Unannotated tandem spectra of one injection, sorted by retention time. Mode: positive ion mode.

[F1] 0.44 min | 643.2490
(643.2433 1.00)
(330.1072 0.13)

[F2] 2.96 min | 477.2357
(477.2316 1.00)
(221.0805 0.97)
(222.0804 0.14)
(177.0540 0.09)
(84.0812 0.07)
(145.0282 0.05)
(343.1536 0.04)
(120.0792 0.04)
(329.1335 0.04)
(136.0741 0.04)
(130.0491 0.04)
(141.1029 0.04)
(86.0957 0.04)
(332.0751 0.04)

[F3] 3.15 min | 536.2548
(251.0921 1.00)
(201.1202 0.13)
(252.0942 0.12)
(207.0676 0.07)
(86.0934 0.07)
(129.1024 0.07)
(175.0366 0.06)
(72.0802 0.06)
(400.9144 0.06)
(338.9961 0.05)
(187.0746 0.05)
(253.0981 0.05)

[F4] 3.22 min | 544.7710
(535.7615 1.00)
(536.2614 0.48)
(536.7643 0.26)
(430.3283 0.03)
(183.1496 0.02)
(537.2623 0.02)
(136.0760 0.02)
(381.1853 0.02)
(535.2239 0.02)
(325.6641 0.02)
(508.0051 0.02)
(429.6963 0.02)
(542.2908 0.02)

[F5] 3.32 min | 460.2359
(401.1604 1.00)
(402.1632 0.39)
(137.0587 0.14)
(383.1499 0.13)
(233.0770 0.12)
(246.0905 0.11)
(247.0923 0.08)
(215.0696 0.06)
(163.0768 0.06)
(218.0963 0.05)
(403.1684 0.05)
(289.0845 0.05)
(145.0485 0.04)
(161.0552 0.03)

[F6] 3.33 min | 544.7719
(535.7609 1.00)
(536.2606 0.57)
(536.7638 0.22)
(537.2638 0.04)
(430.3305 0.02)
(215.1421 0.02)
(156.0767 0.02)
(496.0952 0.01)
(177.1077 0.01)
(263.1385 0.01)
(86.0948 0.01)
(358.1819 0.01)
(528.1968 0.01)
(133.0800 0.01)

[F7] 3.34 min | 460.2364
(401.1593 1.00)
(402.1603 0.40)
(246.0867 0.18)
(383.1482 0.13)
(137.0599 0.11)
(215.0693 0.07)
(305.0856 0.07)
(131.0489 0.06)
(86.0982 0.05)
(299.1730 0.05)
(175.0765 0.05)
(338.1070 0.05)
(209.0697 0.04)
(336.8706 0.04)

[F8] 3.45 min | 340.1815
(340.1784 1.00)
(337.6740 0.49)
(164.0641 0.29)
(300.1831 0.24)
(311.1927 0.24)

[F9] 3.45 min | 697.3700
(697.3615 1.00)
(567.2241 0.07)
(207.1224 0.06)
(499.2267 0.05)
(281.1157 0.05)

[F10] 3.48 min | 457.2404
(221.0791 1.00)
(401.1577 0.22)
(457.2395 0.13)
(86.0987 0.07)
(455.2884 0.06)
(137.0616 0.06)
(273.0812 0.05)
(303.0114 0.05)

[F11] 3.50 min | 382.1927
(210.9547 1.00)
(380.2376 0.91)
(191.1205 0.85)
(261.1430 0.83)
(292.9409 0.83)

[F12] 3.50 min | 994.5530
(768.3833 1.00)
(994.5442 0.71)
(769.3793 0.47)
(734.4225 0.09)
(770.3871 0.08)
(863.4632 0.07)
(671.3229 0.07)
(881.4619 0.06)
(945.0990 0.05)

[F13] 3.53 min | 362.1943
(362.1894 1.00)
(359.6818 0.68)
(227.0577 0.58)
(84.0801 0.43)
(133.0868 0.43)
(298.1153 0.41)

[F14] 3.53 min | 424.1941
(180.1024 1.00)
(124.0751 0.22)
(181.1057 0.21)
(303.1678 0.07)
(84.0817 0.06)
(120.0814 0.05)
(130.0643 0.04)
(282.1519 0.04)
(58.9659 0.03)
(304.1746 0.03)

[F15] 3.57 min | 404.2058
(404.2004 1.00)
(401.6974 0.06)
(266.0901 0.05)
(279.1289 0.05)
(133.0634 0.04)
(283.0506 0.04)
(303.1710 0.04)
(332.9885 0.04)

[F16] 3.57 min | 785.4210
(785.4126 1.00)
(263.1360 0.04)
(380.1880 0.03)
(490.1989 0.03)

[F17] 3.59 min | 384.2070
(384.2045 1.00)
(260.1280 0.14)
(84.0810 0.13)
(381.6982 0.11)
(333.8779 0.10)
(259.1135 0.09)
(89.0585 0.08)
(331.2209 0.07)
(146.0220 0.06)
(267.9290 0.06)
(375.6509 0.06)
(382.2658 0.06)
(218.1006 0.06)

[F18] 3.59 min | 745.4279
(745.4208 1.00)
(622.0189 0.05)

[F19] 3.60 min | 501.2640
(501.2613 1.00)
(171.1140 0.07)
(84.0804 0.06)
(180.1057 0.06)
(446.7302 0.06)
(368.9132 0.05)

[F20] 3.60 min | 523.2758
(523.2731 1.00)
(520.2584 0.11)
(510.2892 0.09)
(263.1365 0.08)
(520.7629 0.07)
(117.0743 0.07)
(323.0851 0.07)
(244.0793 0.06)
(521.2662 0.06)
(303.1650 0.06)
(441.7950 0.06)

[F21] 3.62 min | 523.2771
(523.2733 1.00)
(520.2652 0.15)
(520.7614 0.12)
(89.0581 0.08)
(180.1024 0.07)
(521.2574 0.05)
(510.2822 0.04)
(187.1120 0.04)
(402.1779 0.03)
(331.1737 0.03)
(133.0839 0.03)
(215.1388 0.03)
(521.2191 0.03)
(229.1525 0.03)

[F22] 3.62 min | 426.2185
(426.2138 1.00)
(107.0471 0.08)
(423.2101 0.06)
(367.1652 0.06)
(180.0999 0.05)
(86.0985 0.05)
(424.2141 0.05)
(391.9181 0.04)
(299.0986 0.04)
(423.7063 0.04)
(84.0802 0.04)
(303.1635 0.04)
(129.0816 0.04)
(324.1273 0.04)

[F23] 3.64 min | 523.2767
(523.2726 1.00)
(520.7619 0.18)
(520.2634 0.15)
(180.1044 0.09)
(227.1759 0.08)
(86.0946 0.07)
(133.0853 0.05)
(295.1642 0.05)
(304.1753 0.04)
(153.0902 0.04)
(220.1205 0.03)
(305.1626 0.03)
(235.1094 0.03)
(503.1631 0.03)

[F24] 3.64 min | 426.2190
(426.2148 1.00)
(180.1031 0.08)
(364.1281 0.06)
(243.1437 0.05)
(159.1187 0.04)

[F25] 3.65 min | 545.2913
(545.2861 1.00)
(542.7755 0.13)
(542.2805 0.11)
(543.2901 0.05)
(89.0591 0.05)
(215.1371 0.04)
(186.0827 0.04)
(506.9962 0.03)
(80.9499 0.03)
(141.0504 0.03)

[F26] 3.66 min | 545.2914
(545.2856 1.00)
(542.7788 0.15)
(542.2797 0.14)
(543.2780 0.08)
(177.1105 0.05)
(89.0599 0.03)
(434.3751 0.02)
(133.0867 0.02)
(535.7491 0.02)
(423.1464 0.02)
(195.0907 0.02)
(166.0908 0.02)
(239.1531 0.02)

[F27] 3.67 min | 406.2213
(406.2170 1.00)
(279.1329 0.19)
(243.1179 0.08)
(261.1028 0.07)
(184.0988 0.07)
(394.8644 0.06)
(233.9204 0.05)

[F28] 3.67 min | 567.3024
(567.2987 1.00)
(564.2881 0.16)
(564.7983 0.12)
(217.1087 0.07)
(553.2612 0.06)
(409.0022 0.06)
(434.2116 0.06)
(508.7981 0.05)
(247.1235 0.05)
(565.3461 0.05)
(226.9554 0.05)
(390.4647 0.05)
(565.2908 0.05)

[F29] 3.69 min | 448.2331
(448.2276 1.00)
(445.7209 0.07)
(201.1210 0.05)
(101.0724 0.05)
(267.1715 0.05)
(130.9999 0.04)
(302.1428 0.04)

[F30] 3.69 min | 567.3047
(567.2996 1.00)
(564.2953 0.09)
(565.2964 0.07)
(564.7935 0.06)
(133.0855 0.05)
(177.1094 0.04)
(510.8248 0.04)
(239.1498 0.03)
(311.1405 0.03)
(215.1202 0.03)
(565.1747 0.03)
(420.0306 0.03)
(460.2109 0.03)
(524.1637 0.03)

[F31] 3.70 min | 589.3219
(589.3138 1.00)
(586.3031 0.23)
(587.3051 0.10)
(586.8013 0.05)
(303.1718 0.05)
(188.1098 0.04)
(572.2683 0.04)
(554.2919 0.04)
(587.8128 0.03)
(116.0710 0.03)
(437.2465 0.03)
(572.2229 0.03)

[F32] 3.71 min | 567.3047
(567.2980 1.00)
(564.2916 0.14)
(564.7955 0.10)
(565.2893 0.04)
(133.0846 0.04)
(177.1113 0.02)
(303.1652 0.02)
(506.2283 0.01)
(137.0604 0.01)
(407.0947 0.01)
(283.1728 0.01)
(195.1221 0.01)
(532.5880 0.01)
(89.0608 0.01)

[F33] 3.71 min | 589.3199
(589.3125 1.00)
(586.3044 0.16)
(586.8129 0.09)
(587.8060 0.07)
(219.0827 0.05)
(419.2354 0.05)
(587.3125 0.05)

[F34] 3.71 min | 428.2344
(428.2319 1.00)
(426.7146 0.09)
(133.0846 0.07)
(157.1338 0.06)
(426.2139 0.05)
(317.1497 0.05)
(245.1922 0.05)

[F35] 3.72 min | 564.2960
(564.2910 1.00)
(89.0602 0.28)
(133.0844 0.19)
(166.0844 0.14)
(120.0810 0.12)
(320.0893 0.11)
(90.9788 0.11)
(485.9779 0.10)

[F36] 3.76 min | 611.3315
(611.3257 1.00)
(608.3148 0.19)
(608.8167 0.12)
(609.3137 0.08)
(272.1619 0.06)
(133.0856 0.05)
(590.3703 0.05)
(573.0930 0.05)
(344.3003 0.05)
(201.1222 0.04)
(145.0330 0.04)
(430.3309 0.04)
(590.3057 0.04)
(195.1299 0.04)

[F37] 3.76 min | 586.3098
(586.3051 1.00)
(89.0617 0.16)
(177.1098 0.10)
(133.0854 0.10)
(303.1722 0.08)
(285.1248 0.08)
(459.4927 0.07)
(541.2468 0.06)
(101.0700 0.06)
(517.1364 0.06)
(584.2798 0.06)

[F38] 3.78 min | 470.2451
(470.2409 1.00)
(468.3027 0.19)
(166.0858 0.19)
(467.2293 0.18)
(110.0714 0.15)
(99.9856 0.14)
(156.0753 0.11)
(468.2397 0.11)
(136.0781 0.11)
(130.0900 0.11)
(120.0809 0.10)
(180.1014 0.10)
(301.1552 0.10)
(210.1184 0.09)

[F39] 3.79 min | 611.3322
(611.3257 1.00)
(608.3190 0.16)
(608.8206 0.08)
(609.3212 0.04)
(133.0831 0.03)
(177.1100 0.03)
(89.0592 0.02)
(221.1336 0.01)
(590.3077 0.01)
(437.2367 0.01)
(243.1169 0.01)
(419.2350 0.01)
(609.8202 0.01)
(287.1593 0.01)

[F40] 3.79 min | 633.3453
(633.3383 1.00)
(630.3316 0.30)
(630.8339 0.07)
(133.0846 0.06)
(89.0600 0.05)
(630.2590 0.05)
(215.1344 0.04)
(136.0745 0.04)
(622.0217 0.03)

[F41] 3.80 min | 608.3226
(608.3152 1.00)
(89.0595 0.10)
(133.0848 0.10)
(303.1690 0.09)
(437.2327 0.09)
(287.1483 0.08)
(375.2033 0.07)
(243.1242 0.07)
(542.9412 0.07)
(195.1298 0.06)
(156.0743 0.06)
(394.2173 0.06)
(549.7481 0.06)
(485.3291 0.06)

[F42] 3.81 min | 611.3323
(611.3254 1.00)
(608.3149 0.16)
(608.8184 0.07)
(609.3282 0.04)
(133.0863 0.04)
(177.1079 0.03)
(243.1209 0.01)
(111.0401 0.01)
(581.0735 0.01)
(89.0570 0.01)
(178.1154 0.01)
(331.1760 0.01)
(609.8272 0.01)
(478.2055 0.01)

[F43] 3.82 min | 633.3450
(633.3374 1.00)
(630.8345 0.11)
(630.3264 0.07)
(133.0873 0.06)
(631.3317 0.05)
(177.1132 0.04)
(283.1747 0.03)
(89.0588 0.03)
(631.8408 0.02)
(287.1512 0.02)
(393.2136 0.02)
(437.2316 0.02)

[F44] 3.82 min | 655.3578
(655.3549 1.00)
(652.8475 0.15)
(652.3386 0.07)
(133.0856 0.05)
(644.8504 0.04)
(330.1946 0.03)
(608.2787 0.03)
(622.0319 0.03)
(653.3451 0.03)
(653.1365 0.03)
(653.3025 0.03)

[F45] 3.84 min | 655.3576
(655.3504 1.00)
(133.0851 0.20)
(652.3389 0.14)
(653.3502 0.13)
(652.8365 0.08)
(89.0584 0.07)
(153.0553 0.06)
(261.1351 0.04)
(413.6620 0.04)
(653.8347 0.04)
(177.1140 0.04)
(589.2997 0.04)

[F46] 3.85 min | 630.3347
(630.3296 1.00)
(177.1136 0.11)
(133.0861 0.11)
(89.0592 0.10)
(318.1623 0.09)
(622.8709 0.07)
(559.3942 0.06)
(451.5241 0.06)
(563.2157 0.06)

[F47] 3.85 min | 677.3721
(677.3640 1.00)
(674.3544 0.16)
(675.3481 0.10)
(674.8629 0.10)
(647.2692 0.08)
(303.1732 0.08)
(522.2195 0.07)
(305.1503 0.05)
(629.3220 0.04)
(464.2171 0.04)
(490.2014 0.04)
(577.2687 0.04)
(627.2429 0.04)
(187.1060 0.03)

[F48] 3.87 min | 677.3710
(677.3651 1.00)
(674.8638 0.18)
(674.3557 0.10)
(675.3525 0.08)
(464.2346 0.05)
(675.8702 0.04)
(647.2736 0.04)
(313.1701 0.04)
(544.9922 0.04)
(523.2261 0.03)
(666.8403 0.03)
(283.1753 0.03)

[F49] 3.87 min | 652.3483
(652.3395 1.00)
(133.0842 0.23)
(159.0931 0.11)
(331.1693 0.10)
(437.2318 0.09)
(175.1075 0.09)
(349.1815 0.09)
(89.0581 0.09)
(177.1107 0.08)
(261.1299 0.08)
(622.0209 0.07)
(481.2587 0.07)
(352.9410 0.07)
(180.0985 0.07)

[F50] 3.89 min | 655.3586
(655.3522 1.00)
(652.3443 0.13)
(653.3450 0.10)
(652.8468 0.08)
(89.0585 0.05)
(133.0845 0.04)
(481.2781 0.03)
(283.1804 0.02)
(177.1101 0.02)
(653.8513 0.02)
(443.3267 0.02)
(305.1616 0.02)
(221.1439 0.02)
(210.1136 0.02)

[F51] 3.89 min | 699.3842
(699.3788 1.00)
(696.8834 0.15)
(696.3700 0.11)
(644.0137 0.10)
(697.3647 0.09)
(133.0877 0.07)
(647.8228 0.05)
(434.3840 0.05)
(226.9340 0.04)
(675.7192 0.04)
(380.2080 0.04)
(569.0311 0.04)

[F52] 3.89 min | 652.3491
(652.3406 1.00)
(133.0857 0.85)
(177.1121 0.42)
(507.2715 0.37)
(443.3157 0.26)
(131.0675 0.25)
(89.0583 0.25)
(269.1364 0.23)
(472.3501 0.22)
(412.3193 0.21)
(397.2386 0.20)
(519.7429 0.18)
(389.1321 0.17)
(644.8630 0.17)

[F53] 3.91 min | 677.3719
(677.3630 1.00)
(674.3571 0.16)
(674.8558 0.11)
(133.0855 0.05)
(675.3608 0.04)
(675.8699 0.02)
(89.0582 0.02)
(602.7422 0.02)
(437.2366 0.01)
(177.1155 0.01)
(661.3364 0.01)
(327.2011 0.01)
(659.2670 0.01)
(284.1532 0.01)

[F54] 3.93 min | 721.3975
(721.3893 1.00)
(718.3850 0.14)
(719.3854 0.12)
(133.0848 0.10)
(718.8788 0.08)
(288.2050 0.06)
(408.1547 0.06)
(349.1837 0.05)
(595.9073 0.05)

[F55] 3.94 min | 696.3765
(696.3663 1.00)
(133.0856 0.37)
(688.3812 0.16)
(89.0592 0.15)
(694.3513 0.13)
(622.0234 0.12)
(525.2917 0.12)
(637.9611 0.12)
(393.2148 0.12)
(464.8523 0.12)
(343.0656 0.11)

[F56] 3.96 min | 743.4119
(743.4075 1.00)
(740.3973 0.13)
(644.0143 0.12)
(741.4099 0.09)
(741.3246 0.08)
(89.0584 0.07)
(740.9299 0.07)
(242.9335 0.05)
(700.2979 0.05)
(393.4275 0.05)

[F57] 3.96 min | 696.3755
(89.0595 1.00)
(696.3708 0.89)
(87.0428 0.60)
(437.2258 0.46)
(463.2542 0.37)
(375.1964 0.35)
(195.1235 0.35)
(416.2574 0.33)
(688.3844 0.33)
(133.0814 0.31)

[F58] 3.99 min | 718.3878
(177.1133 1.00)
(133.0864 0.90)
(89.0587 0.47)
(229.1509 0.40)
(547.3394 0.37)
(547.9702 0.36)
(611.3884 0.36)

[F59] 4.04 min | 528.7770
(528.7722 1.00)
(525.7507 0.06)
(133.0857 0.05)
(521.2633 0.04)
(368.9131 0.04)
(457.2184 0.04)

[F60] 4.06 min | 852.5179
(852.5133 1.00)
(425.0754 0.03)
(303.1702 0.02)

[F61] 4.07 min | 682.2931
(221.0814 1.00)
(207.0640 0.34)
(222.0848 0.20)
(682.2889 0.15)
(623.2155 0.11)
(403.1408 0.10)
(179.0710 0.09)
(624.2230 0.08)
(147.0460 0.06)
(208.0676 0.04)
(622.0206 0.03)
(175.0348 0.02)
(170.1001 0.02)
(531.7973 0.02)

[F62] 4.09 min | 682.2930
(221.0805 1.00)
(207.0659 0.34)
(623.2125 0.29)
(624.2125 0.12)
(179.0719 0.11)
(403.1413 0.07)
(120.0827 0.07)
(625.2079 0.05)
(177.0564 0.05)
(679.2643 0.05)
(222.0798 0.05)
(123.0678 0.05)
(614.3453 0.05)
(329.8966 0.05)

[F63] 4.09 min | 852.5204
(852.5129 1.00)
(550.1647 0.07)
(270.9141 0.06)
(781.3813 0.05)

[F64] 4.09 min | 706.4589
(706.4531 1.00)
(644.0152 0.09)
(685.3158 0.04)
(693.9206 0.04)
(592.8696 0.04)

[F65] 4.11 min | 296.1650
(124.0746 1.00)
(125.0824 0.49)
(110.0563 0.21)
(285.1606 0.20)
(96.0795 0.15)
(164.0700 0.15)
(211.1228 0.12)
(126.0879 0.10)
(225.1417 0.10)
(272.1506 0.09)
(121.0881 0.08)
(271.1450 0.08)
(180.1020 0.07)
(269.1244 0.07)

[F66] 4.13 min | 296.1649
(124.0758 1.00)
(285.1588 0.34)
(125.0827 0.34)
(136.0744 0.15)
(211.1199 0.11)
(186.9271 0.11)
(283.1474 0.09)
(164.0698 0.08)
(110.0577 0.08)
(270.1402 0.08)
(223.1300 0.07)
(271.1458 0.07)
(214.9211 0.06)
(286.1598 0.06)

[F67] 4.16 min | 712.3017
(251.0917 1.00)
(252.0889 0.17)
(179.0744 0.16)
(712.2958 0.14)
(207.0620 0.11)
(147.0448 0.07)
(403.1407 0.05)
(404.1426 0.05)
(674.2406 0.05)
(576.1998 0.05)
(351.4324 0.04)
(559.0973 0.04)

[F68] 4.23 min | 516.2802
(516.2793 1.00)
(396.3248 0.26)
(397.3274 0.09)
(86.0958 0.07)
(396.2826 0.06)
(436.3298 0.04)
(513.9711 0.04)
(299.3169 0.04)
(318.0191 0.04)
(270.0361 0.04)

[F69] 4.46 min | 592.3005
(343.1660 1.00)
(532.2680 0.34)
(344.1704 0.20)
(464.2202 0.15)
(592.3040 0.14)
(466.2343 0.11)
(485.2296 0.08)
(514.2617 0.07)
(394.3104 0.07)
(467.2404 0.07)
(255.2126 0.06)
(180.1024 0.06)
(574.2972 0.05)
(100.0749 0.05)

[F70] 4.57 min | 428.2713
(355.2619 1.00)
(413.2564 0.23)
(188.9138 0.21)
(159.1196 0.21)
(411.2318 0.20)
(237.1237 0.18)
(304.1821 0.14)
(356.2601 0.14)
(337.2511 0.14)

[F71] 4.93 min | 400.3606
(400.3571 1.00)
(398.3425 0.17)
(265.9526 0.05)
(252.9814 0.04)

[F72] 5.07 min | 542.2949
(162.1125 1.00)
(163.1138 0.12)
(483.2186 0.12)
(339.1671 0.09)
(381.1863 0.08)
(382.1897 0.04)
(166.0896 0.03)
(363.1699 0.03)
(103.0391 0.03)
(101.0297 0.03)
(446.8998 0.03)

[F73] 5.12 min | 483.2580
(162.1116 1.00)
(163.1164 0.17)
(424.1760 0.11)
(481.2786 0.08)
(219.1497 0.07)
(480.2612 0.06)
(277.1304 0.05)

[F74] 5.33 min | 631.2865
(631.2780 1.00)
(365.1379 0.65)
(347.1282 0.61)
(329.1176 0.34)
(508.2127 0.30)
(506.1937 0.15)
(180.0997 0.14)
(330.1214 0.13)
(348.1337 0.13)
(452.1833 0.12)
(359.1284 0.10)
(377.1379 0.09)
(509.2135 0.08)
(366.1411 0.08)

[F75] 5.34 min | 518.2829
(467.2675 1.00)
(431.2468 0.86)
(449.2565 0.77)
(413.2354 0.50)
(468.2707 0.36)
(395.2267 0.30)
(432.2481 0.26)
(450.2604 0.18)
(414.2387 0.14)
(180.0995 0.07)
(469.2736 0.05)
(451.2604 0.04)
(397.2325 0.04)
(435.2418 0.04)

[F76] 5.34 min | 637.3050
(335.1326 1.00)
(347.1332 0.48)
(387.1270 0.34)
(313.1526 0.31)
(617.2927 0.29)
(224.0649 0.25)
(388.1356 0.24)
(512.2082 0.21)
(336.1367 0.19)
(180.1029 0.19)
(348.1376 0.19)
(351.1268 0.14)
(510.2221 0.09)
(161.1323 0.09)

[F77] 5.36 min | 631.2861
(631.2799 1.00)
(365.1378 0.78)
(347.1263 0.70)
(329.1170 0.45)
(508.2116 0.43)
(506.2009 0.20)
(509.2141 0.20)
(452.1827 0.20)
(180.1024 0.15)
(366.1424 0.14)
(401.1396 0.10)
(348.1300 0.09)
(359.1257 0.08)
(303.1645 0.06)

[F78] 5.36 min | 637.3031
(335.1339 1.00)
(637.2985 0.61)
(224.0651 0.49)
(347.1364 0.34)
(313.1507 0.26)
(387.1299 0.26)
(617.2891 0.25)
(512.2097 0.23)
(513.2190 0.16)
(389.1422 0.12)
(388.1320 0.10)
(618.2974 0.09)
(348.1381 0.09)
(336.1375 0.08)

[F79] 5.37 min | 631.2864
(365.1382 1.00)
(631.2804 0.81)
(347.1272 0.76)
(329.1182 0.54)
(508.2141 0.42)
(506.1949 0.20)
(348.1287 0.18)
(366.1433 0.15)
(180.1017 0.13)
(330.1198 0.11)
(509.2208 0.10)
(452.1842 0.10)
(359.1303 0.10)
(341.1153 0.06)

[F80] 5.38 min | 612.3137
(313.1507 1.00)
(325.1530 0.71)
(511.2046 0.32)
(493.1965 0.30)
(303.1700 0.17)
(314.1548 0.13)
(202.0821 0.13)
(490.2325 0.12)
(326.1555 0.11)
(180.1010 0.10)
(413.2304 0.08)
(304.1733 0.06)
(494.1904 0.05)
(281.1641 0.04)

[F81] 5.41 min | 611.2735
(313.1524 1.00)
(325.1522 0.34)
(202.0836 0.31)
(413.2342 0.30)
(493.1959 0.21)
(511.2155 0.16)
(395.2295 0.15)
(490.2314 0.13)
(431.2485 0.11)
(180.0996 0.09)
(314.1566 0.08)
(177.9438 0.07)
(181.1023 0.07)
(396.2211 0.07)

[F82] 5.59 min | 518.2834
(431.2459 1.00)
(467.2702 0.85)
(449.2596 0.79)
(447.2430 0.74)
(413.2363 0.61)
(432.2541 0.33)
(429.2287 0.31)
(395.2243 0.26)
(414.2430 0.23)
(465.2503 0.20)
(450.2625 0.20)
(448.2470 0.15)
(430.2325 0.13)
(468.2654 0.12)

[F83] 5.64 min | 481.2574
(435.2472 1.00)
(436.2483 0.27)
(429.2289 0.22)
(417.2371 0.13)
(447.2332 0.08)
(411.2150 0.06)
(476.2717 0.06)
(159.1147 0.06)
(105.0684 0.06)
(438.2370 0.06)
(310.1458 0.05)
(263.1358 0.05)
(340.1154 0.05)

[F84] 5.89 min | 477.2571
(449.2589 1.00)
(431.2459 0.59)
(450.2600 0.33)
(413.2374 0.28)
(432.2516 0.23)
(467.2663 0.14)
(395.2246 0.11)
(414.2390 0.11)
(468.2734 0.06)
(433.2485 0.05)
(396.2321 0.04)
(451.2578 0.04)
(416.2348 0.03)
(357.2938 0.02)

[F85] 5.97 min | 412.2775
(357.2782 1.00)
(358.2799 0.24)
(221.1540 0.09)
(215.1784 0.09)
(395.2257 0.09)
(321.2571 0.09)
(175.1479 0.08)
(247.1709 0.07)
(161.1311 0.06)
(394.2614 0.06)
(355.2625 0.06)
(275.1957 0.05)
(119.0845 0.05)
(181.1227 0.05)

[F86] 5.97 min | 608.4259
(357.2785 1.00)
(358.2804 0.30)
(449.2625 0.12)
(411.2681 0.08)
(412.2764 0.08)
(403.2635 0.07)
(421.2740 0.07)
(339.2668 0.05)
(412.7677 0.05)
(467.2746 0.05)
(411.7629 0.05)
(431.2402 0.05)
(403.7755 0.05)
(590.4095 0.04)

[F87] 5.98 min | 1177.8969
(357.2799 1.00)
(785.5911 0.90)
(786.5964 0.48)
(375.2895 0.41)
(358.2839 0.24)
(787.5981 0.15)
(376.2905 0.11)
(768.5883 0.10)
(393.3005 0.08)
(767.6194 0.06)
(394.2998 0.06)
(767.5837 0.06)
(783.5712 0.05)
(359.2867 0.04)

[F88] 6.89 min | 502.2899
(451.2710 1.00)
(433.2646 0.77)
(415.2530 0.51)
(452.2808 0.37)
(434.2639 0.20)
(397.2437 0.20)
(416.2548 0.19)
(398.2477 0.06)
(453.2716 0.04)
(469.2800 0.03)
(451.2108 0.03)
(306.9983 0.03)
(399.2520 0.03)
(435.2586 0.03)

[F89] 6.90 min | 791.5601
(451.2744 1.00)
(791.5517 0.78)
(415.2513 0.34)
(433.2613 0.30)
(452.2707 0.20)
(416.2540 0.10)
(789.4946 0.10)
(397.2567 0.08)
(434.2486 0.07)
(451.2156 0.05)

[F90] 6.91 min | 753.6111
(359.2953 1.00)
(360.2953 0.27)
(341.2832 0.12)
(323.2720 0.12)
(195.1386 0.09)
(149.1329 0.08)
(209.1584 0.07)
(135.1185 0.06)
(263.1995 0.06)
(137.1345 0.05)
(121.1008 0.05)
(163.1440 0.04)
(191.1764 0.04)
(95.0854 0.04)

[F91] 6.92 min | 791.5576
(451.2732 1.00)
(791.5535 0.69)
(433.2659 0.47)
(415.2553 0.29)
(452.2761 0.29)
(416.2551 0.10)
(453.2784 0.09)
(434.2672 0.08)
(723.1738 0.05)
(469.2849 0.05)

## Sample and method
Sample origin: Homo sapiens
MS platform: maXis
Preparation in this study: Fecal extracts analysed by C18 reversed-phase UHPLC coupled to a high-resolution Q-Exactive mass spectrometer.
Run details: clinical group: Crohn's disease; material: feces
Data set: IBD Severity Part 2 Human Samples
Accession: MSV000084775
